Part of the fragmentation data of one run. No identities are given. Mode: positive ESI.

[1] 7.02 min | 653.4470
S [over 30%]: 337.104,338.104. M [5 to 30%]: 201.110,311.251,365.136,366.141,545.822,633.428,639.445,651.412. W [up to 5%]: 173.154,255.165,261.103,280.268,337.009,459.046,469.150,469.180,526.319,530.276,582.203,648.352.

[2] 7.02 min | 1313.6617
S [over 30%]: 197.093,201.108,205.108,221.133,231.115,251.131,273.173,274.177,283.017,357.269,401.213,403.348,424.715,606.417,696.363,703.456,717.319,802.409,841.435,895.478,1041.522,1309.719.

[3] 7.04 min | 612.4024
S [over 30%]: 395.365,396.371,609.439,609.935. M [5 to 30%]: 121.101,133.091,135.111,149.132,158.998,177.114,185.133,241.195,287.187,397.373,419.238,447.379,531.382,532.386,600.943,601.419,609.351,610.449.

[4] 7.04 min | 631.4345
S [over 30%]: 629.234. M [5 to 30%]: 261.110,287.089,409.124,507.199. W [up to 5%]: 138.093,173.131,189.012,243.099,262.112,282.098,337.107,410.131,450.382,468.414,508.211,562.408,567.379,589.366,612.404,612.440,629.446.

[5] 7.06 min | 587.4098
S [over 30%]: 89.059,102.069,113.054,117.090,124.082,143.085,146.090,171.112,177.112,258.194,290.207,295.186,350.760,377.220,424.215,427.296,546.263,577.363,578.822,578.902,579.017,581.390.

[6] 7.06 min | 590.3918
S [over 30%]: 337.102,579.406,587.425,587.921,588.427. M [5 to 30%]: 124.078,133.082,177.115,194.090,213.089,243.149,252.166,311.261,338.108,411.371,487.340,509.393,557.886,578.913,587.815,588.017,588.358.

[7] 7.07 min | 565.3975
S [over 30%]: 556.895,557.398. M [5 to 30%]: 117.088,133.085,134.089,178.126,183.101,253.199,255.228,276.163,285.280,308.226,328.255,334.171,340.213,393.798,470.356,507.273,559.369,563.339,563.373,563.844.

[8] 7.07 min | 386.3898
S [over 30%]: 368.388,369.387. M [5 to 30%]: 97.064,109.099,123.112,198.850,208.086,263.253,286.133,299.181,299.259,309.144,338.378,345.773,350.382,367.294,370.385,384.328.

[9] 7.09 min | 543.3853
S [over 30%]: 534.882,535.384,537.363. M [5 to 30%]: 102.066,124.076,133.086,175.133,177.112,218.022,348.199,375.265,447.229,502.444,509.892,510.005,518.996,525.375,527.368,535.884,537.859,538.360,540.449.

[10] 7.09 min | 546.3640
S [over 30%]: 534.882,543.397,543.898,544.398. M [5 to 30%]: 124.076,133.084,173.097,177.113,221.141,232.126,243.152,254.136,291.146,309.196,337.104,455.678,465.363,525.372,535.386,537.866,539.371,544.332.

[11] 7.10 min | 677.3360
S [over 30%]: 337.104,365.135. M [5 to 30%]: 105.034,105.069,133.065,133.101,143.109,239.089,280.238,287.160,338.111,339.112,366.140,367.141,373.227,514.386,534.326,535.816,616.278,673.480,674.401,675.429.

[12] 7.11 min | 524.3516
S [over 30%]: 512.870,513.373,515.848,521.382,521.884,522.387. M [5 to 30%]: 133.086,177.110,193.122,221.138,254.141,265.167,276.152,286.278,397.258,406.243,414.764,417.236,509.383,513.874,515.345,516.347.

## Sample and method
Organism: Homo sapiens
Instrument: maXis
Material: skin swab
Title: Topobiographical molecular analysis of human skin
